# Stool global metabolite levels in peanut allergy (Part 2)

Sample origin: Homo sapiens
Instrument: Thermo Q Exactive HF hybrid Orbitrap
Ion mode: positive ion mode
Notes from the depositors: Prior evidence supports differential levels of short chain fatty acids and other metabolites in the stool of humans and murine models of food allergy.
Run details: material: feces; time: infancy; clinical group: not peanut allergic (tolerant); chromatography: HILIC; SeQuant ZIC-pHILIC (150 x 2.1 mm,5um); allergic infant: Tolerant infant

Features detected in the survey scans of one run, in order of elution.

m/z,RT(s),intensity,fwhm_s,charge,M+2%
188.1111,418,2.1e5,12,-,-
120.0578,418,2.0e5,7,-,-
166.1632,418,1.8e5,16,-,-
217.1455,418,1.8e5,15,-,-
120.0660,418,1.7e5,11,-,-
301.0836,418,1.6e5,13,-,-
306.1643,418,1.5e5,20,-,-
360.2138,418,1.1e5,14,-,-
131.0494,420,5.0e5,14,-,-
135.1019,420,3.8e5,14,-,-
99.0446,420,3.0e5,56,-,-
242.1588,420,3.0e5,17,-,-
114.0667,420,2.0e5,14,-,-
163.0796,420,1.7e5,16,-,-
165.6183,420,1.7e5,13,-,-
214.1082,420,1.6e5,17,-,-
166.5564,420,1.5e5,11,-,-
245.1484,420,1.4e5,24,-,-
159.1133,420,1.2e5,27,-,-
332.1716,421,4.1e5,14,-,-
142.0633,421,3.7e5,21,-,-
107.0496,421,3.5e5,17,-,-
331.1668,421,2.8e5,10,-,-
206.1219,421,2.4e5,22,-,-
680.2241,421,2.1e5,30,-,-
134.0813,421,2.0e5,48,-,-
213.1127,421,2.0e5,30,1,-
218.1217,421,1.9e5,19,-,-
316.1352,421,1.9e5,17,-,-
199.0968,421,1.8e5,20,-,-
70.0656,421,1.8e5,16,-,-
403.2562,421,1.5e5,9,-,-
280.1380,421,1.4e5,7,-,-
410.2192,421,1.1e5,17,-,-
185.1215,421,1.0e5,10,-,-
138.0494,423,6.0e5,10,-,-
295.1584,423,5.7e5,22,-,-
207.1131,423,5.2e5,14,-,-
144.0811,423,5.0e5,12,-,-
118.0654,423,5.0e5,14,-,-
332.1684,423,4.5e5,18,-,-
141.0353,423,4.4e5,18,-,-
359.2632,423,3.8e5,28,-,-
149.0600,423,3.7e5,15,-,-
133.0319,423,3.0e5,9,-,-
190.0867,423,2.8e5,16,-,-
166.0090,423,2.6e5,15,-,-
253.1172,423,2.5e5,9,-,-
316.1200,423,2.3e5,16,-,-
91.0546,423,2.1e5,7,-,-
117.0550,423,1.9e5,12,-,-
239.0991,423,1.8e5,11,-,-
331.1631,423,1.8e5,17,-,-
166.5948,423,1.7e5,9,-,-
77.9414,423,1.6e5,6,-,-
219.0973,423,1.6e5,9,-,-
165.5802,423,1.6e5,16,-,-
126.0661,423,1.6e5,9,-,-
457.2998,423,1.6e5,10,-,-
217.1069,423,1.4e5,19,-,-
86.3612,423,1.4e5,7,-,-
337.1383,423,1.4e5,18,-,-
337.1599,423,1.4e5,25,-,-
96.2234,423,1.3e5,10,-,-
511.1662,423,1.1e5,30,-,-
107.8768,423,1.1e5,14,-,-
229.0299,423,1.0e5,17,-,-
70.6948,423,9.7e4,9,-,-
276.1427,425,2.7e5,31,-,-
231.1576,425,2.2e5,15,-,-
316.1228,425,2.1e5,14,-,-
239.1011,425,1.8e5,29,-,-
316.1381,425,1.8e5,18,-,-
403.2529,425,1.4e5,21,-,-
292.1303,425,1.3e5,27,-,-
165.5785,426,2.9e5,19,-,-
166.5966,426,2.5e5,19,-,-
120.1046,426,2.4e5,19,-,-
134.0816,426,2.3e5,14,-,-
138.0429,426,2.1e5,10,-,-
506.1847,426,2.0e5,7,-,-
179.0816,426,1.7e5,15,-,-
77.0390,426,1.6e5,12,-,-
241.1289,426,1.6e5,15,-,-
228.3324,426,1.4e5,22,-,-
213.1237,426,1.4e5,8,-,-
242.1143,426,1.4e5,19,-,-
81.0535,426,1.4e5,34,-,-
184.0971,426,1.3e5,6,-,-
210.0503,426,1.1e5,18,-,-
104.0582,426,1.0e5,10,-,-
212.1034,427,3.6e5,10,-,-
175.1102,427,2.7e5,13,-,-
152.1285,427,2.3e5,80,-,-
360.2109,427,1.9e5,21,-,-
241.1273,427,1.7e5,20,-,-
258.1544,427,1.5e5,14,-,-
287.1238,427,1.5e5,6,-,-
120.0662,427,1.5e5,15,-,-
180.1596,427,1.3e5,22,-,-
